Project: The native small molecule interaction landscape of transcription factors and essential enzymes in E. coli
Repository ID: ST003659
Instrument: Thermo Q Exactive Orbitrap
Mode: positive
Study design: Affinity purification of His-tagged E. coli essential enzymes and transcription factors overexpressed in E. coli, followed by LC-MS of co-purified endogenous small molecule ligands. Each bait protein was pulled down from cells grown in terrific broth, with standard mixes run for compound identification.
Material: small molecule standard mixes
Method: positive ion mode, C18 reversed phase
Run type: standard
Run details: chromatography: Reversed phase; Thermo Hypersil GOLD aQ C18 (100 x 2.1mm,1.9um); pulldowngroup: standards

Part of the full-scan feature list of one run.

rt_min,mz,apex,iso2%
5.01,357.264,2.2e4,-
5.01,301.180,2.0e4,-
5.01,295.929,2.0e4,-
5.03,381.262,1.3e5,-
5.03,257.212,4.7e4,-
5.03,297.205,4.2e4,-
5.03,519.145,4.1e4,-
5.03,339.289,3.7e4,-
5.03,271.242,3.6e4,-
5.03,371.163,3.3e4,-
5.03,289.253,2.3e4,-
5.05,379.247,3.8e4,-
5.05,223.981,1.8e4,-
5.07,310.238,1.6e5,-
5.07,181.086,9.8e4,-
5.07,298.347,7.8e4,-
5.07,303.232,5.2e4,-
5.07,299.201,2.9e4,-
5.07,282.884,2.2e4,-
5.07,369.311,1.7e4,-
5.09,163.076,2.5e5,-
5.09,253.217,1.2e5,-
5.09,257.152,1.2e5,-
5.09,328.264,9.6e4,-
5.09,482.234,9.0e4,-
5.09,252.196,7.8e4,-
5.09,270.149,5.7e4,-
5.09,357.300,2.4e4,-
5.09,193.971,2.2e4,-
5.09,380.151,1.9e4,-
5.11,247.227,5.6e4,-
5.11,462.226,3.6e4,-
5.11,395.278,3.3e4,-
5.11,297.225,2.7e4,-
5.11,271.209,2.0e4,-
5.11,362.927,2.0e4,-
5.11,229.159,1.6e4,-
5.12,243.138,1.3e5,-
5.12,604.387,6.3e4,-
5.14,258.243,1.7e5,-
5.14,304.249,1.1e5,-
5.14,387.147,7.0e4,-
5.14,298.217,4.6e4,-
5.14,265.120,2.6e4,-
5.14,273.206,2.4e4,-
5.14,299.222,2.1e4,-
5.14,464.374,1.8e4,-
5.14,388.255,1.6e4,-
5.16,205.102,1.9e5,-
5.16,287.222,1.5e5,-
5.16,223.112,7.9e4,-
5.16,409.257,3.3e4,-
5.18,403.234,2.4e5,-
5.18,329.160,1.1e5,-
5.18,358.197,8.8e4,-
5.18,203.180,5.6e4,-
5.18,226.159,5.2e4,-
5.18,361.223,5.1e4,-
5.18,280.236,3.3e4,-
5.18,369.264,2.0e4,-
5.18,185.118,2.0e4,-
5.18,253.106,1.5e4,-
5.20,282.280,1.9e5,-
5.20,235.206,7.6e4,-
5.20,422.233,4.2e4,-
5.20,245.175,2.6e4,-
5.20,409.294,2.3e4,-
5.20,383.316,1.7e4,-
5.20,327.009,1.6e4,-
5.22,738.444,2.0e5,-
5.22,743.399,6.0e4,-
5.22,437.226,5.9e4,-
5.22,410.254,5.9e4,-
5.22,721.417,5.3e4,-
5.22,298.275,4.9e4,-
5.24,264.241,1.7e4,-
5.25,387.322,8.6e4,-
5.25,319.225,8.0e4,-
5.25,183.138,3.2e4,-
5.25,329.212,3.0e4,-
5.25,298.246,1.9e4,-
5.25,229.159,1.9e4,-
5.25,255.214,1.9e4,-
5.25,239.089,1.6e4,-
5.27,261.185,9.7e4,-
5.27,308.295,4.9e4,-
5.27,214.217,4.0e4,-
5.27,226.098,3.5e4,-
5.27,390.285,3.2e4,-
5.27,363.197,2.9e4,-
5.27,270.280,2.4e4,-
5.29,324.290,5.3e4,-
5.29,257.248,1.7e4,-
5.31,371.327,1.3e5,-
5.31,268.264,7.6e4,-
5.31,223.206,6.1e4,-
5.31,372.348,5.3e4,-
5.31,354.337,5.1e4,-
5.31,151.075,4.4e4,-
5.31,316.285,2.8e4,-
5.31,325.257,2.5e4,-
5.31,423.309,2.4e4,-
5.31,345.241,2.0e4,-
5.31,254.220,1.9e4,-
5.31,495.258,1.9e4,-
5.33,226.952,2.2e5,-
5.33,430.914,6.4e4,-
5.33,766.439,5.0e4,-
5.33,158.964,4.2e4,-
5.33,193.131,3.8e4,-
5.35,225.222,5.7e4,-
5.35,397.332,3.1e4,-
5.38,373.098,3.8e4,-
5.38,313.078,3.2e4,-
5.38,329.269,3.1e4,-
5.38,300.061,3.0e4,-
5.38,256.236,2.4e4,-
5.38,301.180,2.2e4,-
5.40,321.241,2.3e5,-
5.40,371.102,2.1e5,-
5.40,299.258,1.8e5,-
5.40,311.295,1.7e5,-
5.40,461.253,9.1e4,-
5.40,323.220,7.9e4,-
5.40,443.241,5.7e4,-
5.40,333.277,5.1e4,-
5.40,614.524,4.3e4,-
5.40,423.273,3.9e4,-
5.40,356.070,3.4e4,-
5.40,281.051,3.3e4,-
5.40,429.089,3.2e4,-
5.40,383.279,2.8e4,-
5.40,333.242,2.2e4,-
5.40,199.097,2.2e4,-
5.40,245.079,2.2e4,-
5.40,357.066,2.1e4,-
5.40,197.190,1.9e4,-
5.40,377.305,1.8e4,-
5.42,794.433,2.0e5,-
5.42,379.320,3.8e4,-
5.42,231.175,2.8e4,-
5.42,401.233,2.6e4,-
5.42,326.270,2.3e4,-
5.42,249.113,2.3e4,-
5.42,409.331,2.3e4,-
5.42,449.325,2.1e4,-
5.42,223.096,1.9e4,-
5.44,323.257,1.5e5,-
5.44,270.149,9.3e4,-
5.44,343.225,7.2e4,-
5.44,307.225,4.9e4,-
5.44,295.133,4.8e4,-
5.44,361.237,3.9e4,-
5.44,175.076,3.4e4,-
5.44,271.153,3.1e4,-
5.44,269.230,2.7e4,-
5.44,331.226,2.5e4,-
5.44,266.256,2.3e4,-
5.44,155.070,1.9e4,-
5.44,227.165,1.9e4,-
5.46,335.096,2.3e5,-
5.46,225.043,2.3e5,-
5.46,241.038,1.5e5,-
5.46,239.059,1.1e5,-
5.46,227.022,1.0e5,-
5.46,224.063,9.8e4,-
5.46,399.215,7.7e4,-
5.46,225.061,6.8e4,-
5.46,238.078,6.1e4,-
5.46,362.927,5.0e4,-
5.46,239.077,4.9e4,-
5.46,377.233,3.0e4,-
5.46,213.147,2.6e4,-
5.46,379.284,2.6e4,-
5.46,328.321,2.6e4,-
5.46,397.294,2.2e4,-
5.46,291.273,2.1e4,-
5.46,259.116,2.0e4,-
5.46,178.123,1.9e4,-
5.48,251.047,2.7e5,-
5.48,332.332,1.1e5,-
5.48,351.289,2.8e4,-
5.48,498.902,2.8e4,-
5.48,395.316,2.3e4,-
5.48,223.981,1.9e4,-
5.50,450.322,1.9e5,-
5.50,422.290,1.1e5,-
5.50,459.272,7.4e4,-
5.50,452.339,7.2e4,-
5.50,436.306,5.8e4,-
5.50,634.454,5.5e4,-
5.50,678.481,5.3e4,-
5.50,590.428,4.8e4,-
5.50,507.205,4.5e4,-
5.50,722.506,4.4e4,-
5.50,546.401,4.0e4,-
5.50,438.323,3.8e4,-
5.50,277.142,3.0e4,-
5.50,502.375,3.0e4,-
5.50,385.238,2.8e4,-
